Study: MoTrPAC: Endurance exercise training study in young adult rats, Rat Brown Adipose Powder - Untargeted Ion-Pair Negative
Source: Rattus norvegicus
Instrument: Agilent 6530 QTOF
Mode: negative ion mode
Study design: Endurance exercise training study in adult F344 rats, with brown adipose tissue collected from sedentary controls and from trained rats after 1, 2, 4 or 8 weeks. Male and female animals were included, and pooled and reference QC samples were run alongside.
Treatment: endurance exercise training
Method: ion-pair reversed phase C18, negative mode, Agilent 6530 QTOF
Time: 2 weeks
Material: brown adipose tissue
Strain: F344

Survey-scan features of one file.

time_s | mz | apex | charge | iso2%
920 | 1131.679 | 3.4e3 | 1 | -
920 | 394.183 | 2.9e3 | - | -
920 | 391.208 | 2.9e3 | - | -
920 | 477.391 | 2.5e3 | - | -
920 | 804.536 | 2.4e3 | - | -
921 | 806.501 | 4.6e3 | - | -
921 | 904.567 | 3.1e3 | - | -
921 | 353.217 | 2.8e3 | 1 | -
922 | 950.388 | 1.1e4 | 1 | 23
922 | 1045.668 | 9.5e3 | 1 | 16
922 | 351.221 | 9.2e3 | - | -
922 | 484.364 | 6.1e3 | 1 | -
922 | 608.356 | 3.7e3 | - | -
922 | 568.347 | 3.3e3 | - | -
922 | 1067.651 | 2.9e3 | 1 | -
922 | 390.312 | 2.7e3 | - | -
922 | 569.345 | 2.4e3 | - | -
923 | 413.291 | 1.0e4 | 1 | -
923 | 572.317 | 9.0e3 | 1 | 9
923 | 982.209 | 7.7e3 | 1 | -
923 | 1067.186 | 4.7e3 | - | -
923 | 704.298 | 3.8e3 | 1 | -
923 | 381.247 | 3.5e3 | - | -
923 | 487.341 | 3.4e3 | 1 | -
923 | 1152.164 | 3.3e3 | - | -
923 | 1026.319 | 3.0e3 | 1 | -
923 | 742.271 | 2.8e3 | - | -
923 | 205.083 | 2.4e3 | - | -
923 | 827.249 | 2.4e3 | - | -
924 | 321.211 | 9.3e3 | 1 | -
924 | 1058.603 | 8.4e3 | 1 | 27
924 | 1143.581 | 5.4e3 | 1 | -
924 | 363.221 | 3.3e3 | - | -
925 | 733.227 | 1.3e4 | 1 | 9
925 | 957.595 | 9.8e3 | 1 | 23
925 | 559.374 | 7.5e3 | 1 | -
925 | 541.292 | 5.1e3 | 1 | -
925 | 979.577 | 4.3e3 | - | -
925 | 988.159 | 4.1e3 | 1 | -
925 | 1064.554 | 3.2e3 | - | -
925 | 547.322 | 3.0e3 | - | -
925 | 966.640 | 2.7e3 | - | -
925 | 645.277 | 2.6e3 | - | -
925 | 622.374 | 2.6e3 | 1 | -
926 | 1078.668 | 1.2e4 | 1 | 23
926 | 665.339 | 8.4e3 | 1 | -
926 | 1104.684 | 8.1e3 | 1 | 23
926 | 818.204 | 8.1e3 | 1 | 8
926 | 1084.618 | 7.0e3 | 1 | -
926 | 1163.645 | 5.1e3 | 1 | 34
926 | 1052.335 | 5.0e3 | 1 | -
926 | 662.365 | 4.9e3 | 1 | 21
926 | 903.182 | 4.7e3 | 1 | -
926 | 437.290 | 3.8e3 | - | -
926 | 1189.662 | 3.7e3 | 1 | -
926 | 1169.597 | 3.6e3 | 1 | -
926 | 613.287 | 3.5e3 | - | -
926 | 566.349 | 2.9e3 | 1 | -
926 | 1073.135 | 2.8e3 | - | -
927 | 729.387 | 7.9e3 | 1 | -
927 | 435.252 | 6.9e3 | - | -
927 | 774.565 | 6.3e3 | 1 | -
927 | 633.353 | 4.8e3 | 1 | -
927 | 498.247 | 4.7e3 | 1 | -
927 | 748.549 | 4.4e3 | 1 | -
927 | 630.377 | 3.2e3 | - | -
927 | 388.253 | 3.0e3 | - | -
927 | 506.326 | 2.4e3 | 1 | -
928 | 335.220 | 1.3e4 | 1 | -
928 | 338.195 | 1.3e4 | - | -
928 | 923.246 | 1.0e4 | 1 | -
928 | 395.248 | 8.6e3 | 1 | -
928 | 1008.222 | 7.6e3 | 1 | -
928 | 1093.200 | 5.0e3 | 1 | -
928 | 507.442 | 3.5e3 | - | -
928 | 1178.178 | 2.8e3 | - | -
929 | 571.853 | 6.4e3 | - | -
929 | 848.579 | 6.2e3 | 1 | -
929 | 656.831 | 5.7e3 | - | -
929 | 741.808 | 4.8e3 | - | -
929 | 826.785 | 4.1e3 | - | -
929 | 603.438 | 3.4e3 | - | -
929 | 823.570 | 3.0e3 | - | -
929 | 457.399 | 3.0e3 | - | -
929 | 494.214 | 2.8e3 | - | -
929 | 420.198 | 2.8e3 | - | -
930 | 511.304 | 9.0e3 | - | -
930 | 410.239 | 4.9e3 | - | -
930 | 655.473 | 3.4e3 | - | -
930 | 677.455 | 3.1e3 | 1 | -
931 | 1120.667 | 6.5e3 | 1 | 32
931 | 413.291 | 4.9e3 | - | -
932 | 1094.651 | 9.8e3 | 1 | 20
932 | 439.273 | 6.9e3 | - | -
932 | 766.300 | 6.3e3 | 1 | -
932 | 763.325 | 5.2e3 | 1 | -
932 | 1179.628 | 4.4e3 | 1 | 16
933 | 241.217 | 1.0e4 | - | -
933 | 483.300 | 5.5e3 | - | -
933 | 440.281 | 3.3e3 | - | -
933 | 499.279 | 2.4e3 | 1 | -
934 | 521.261 | 1.0e4 | 1 | -
934 | 925.541 | 7.7e3 | 1 | -
934 | 494.300 | 5.5e3 | - | -
934 | 1058.592 | 4.3e3 | - | -
934 | 518.286 | 3.3e3 | - | -
935 | 1024.208 | 1.2e4 | 1 | 13
935 | 1109.184 | 8.8e3 | 1 | 12
935 | 1194.161 | 6.0e3 | 1 | -
935 | 606.238 | 6.0e3 | 1 | -
935 | 691.215 | 4.4e3 | - | -
935 | 743.446 | 4.1e3 | 1 | -
935 | 527.328 | 3.4e3 | - | -
935 | 776.194 | 3.4e3 | - | -
935 | 824.587 | 2.8e3 | 1 | -
936 | 470.214 | 8.5e3 | 1 | -
936 | 467.239 | 7.6e3 | 1 | -
936 | 538.350 | 7.3e3 | 1 | -
936 | 473.189 | 6.8e3 | 1 | -
936 | 798.566 | 6.4e3 | 1 | -
936 | 485.144 | 5.9e3 | 1 | 34
936 | 737.487 | 4.2e3 | - | -
936 | 782.569 | 3.7e3 | - | -
936 | 714.433 | 3.0e3 | - | -
936 | 482.170 | 2.8e3 | - | -
936 | 626.307 | 2.5e3 | - | -
936 | 861.170 | 2.4e3 | - | -
936 | 504.310 | 2.4e3 | - | -
937 | 609.351 | 5.2e3 | 1 | -
937 | 358.296 | 4.0e3 | - | -
937 | 738.491 | 3.2e3 | - | -
938 | 631.259 | 8.3e3 | - | -
938 | 466.294 | 8.2e3 | 1 | -
938 | 716.237 | 6.3e3 | - | -
938 | 801.215 | 4.9e3 | - | -
938 | 594.342 | 4.9e3 | - | -
938 | 886.193 | 4.0e3 | - | -
938 | 546.285 | 3.7e3 | - | -
938 | 971.169 | 3.3e3 | - | -
938 | 699.383 | 3.1e3 | 1 | -
938 | 812.582 | 3.0e3 | - | -
938 | 520.313 | 2.8e3 | - | -
938 | 708.396 | 2.5e3 | 1 | -
939 | 475.246 | 9.4e3 | 1 | -
939 | 605.455 | 9.3e3 | - | -
939 | 741.291 | 4.4e3 | 1 | -
939 | 560.223 | 3.7e3 | - | -
939 | 645.201 | 3.2e3 | - | -
939 | 730.180 | 2.8e3 | - | -
940 | 547.277 | 1.3e4 | 1 | -
940 | 632.256 | 9.3e3 | 1 | -
940 | 717.234 | 8.1e3 | 1 | -
940 | 656.315 | 7.6e3 | 1 | -
940 | 826.270 | 7.1e3 | 1 | -
940 | 802.211 | 7.0e3 | 1 | -
940 | 774.565 | 5.4e3 | 1 | -
940 | 911.245 | 5.0e3 | 1 | -
940 | 887.188 | 4.9e3 | 1 | -
940 | 996.223 | 4.5e3 | 1 | -
940 | 972.166 | 3.9e3 | 1 | -
940 | 1057.142 | 3.0e3 | - | -
940 | 650.368 | 2.8e3 | - | -
941 | 241.217 | 1.3e4 | 1 | -
941 | 443.239 | 1.0e4 | 1 | -
941 | 663.458 | 1.0e4 | 1 | 14
941 | 461.144 | 1.0e4 | 1 | 40
941 | 788.581 | 9.8e3 | 1 | 19
941 | 449.188 | 8.4e3 | 1 | -
941 | 666.432 | 7.4e3 | 1 | -
941 | 883.677 | 6.3e3 | - | -
941 | 384.237 | 5.0e3 | - | -
941 | 609.527 | 4.3e3 | 1 | -
941 | 1081.200 | 3.1e3 | 1 | -
941 | 458.169 | 2.9e3 | - | -
941 | 531.191 | 2.8e3 | - | -
941 | 1142.121 | 2.7e3 | - | -
942 | 680.296 | 7.7e3 | 1 | -
942 | 765.273 | 4.2e3 | - | -
942 | 528.216 | 3.5e3 | - | -
942 | 850.252 | 3.2e3 | - | -
942 | 438.299 | 2.7e3 | 1 | -
942 | 534.166 | 2.7e3 | - | -
943 | 416.284 | 6.8e3 | 1 | -
944 | 656.832 | 1.3e4 | - | -
944 | 826.786 | 1.1e4 | - | -
944 | 401.899 | 1.1e4 | - | -
944 | 996.742 | 8.8e3 | - | -
944 | 1081.718 | 8.1e3 | - | -
944 | 130.944 | 6.5e3 | - | -
944 | 1166.695 | 5.8e3 | - | -
944 | 631.471 | 4.2e3 | 1 | -
944 | 1038.018 | 2.8e3 | - | -
944 | 953.041 | 2.6e3 | - | -
944 | 868.064 | 2.5e3 | - | -
945 | 486.876 | 1.3e4 | - | -
945 | 911.764 | 9.7e3 | - | -
945 | 316.921 | 6.2e3 | - | -
945 | 626.348 | 4.0e3 | 1 | -
945 | 798.274 | 2.7e3 | - | -
945 | 566.101 | 2.5e3 | - | -
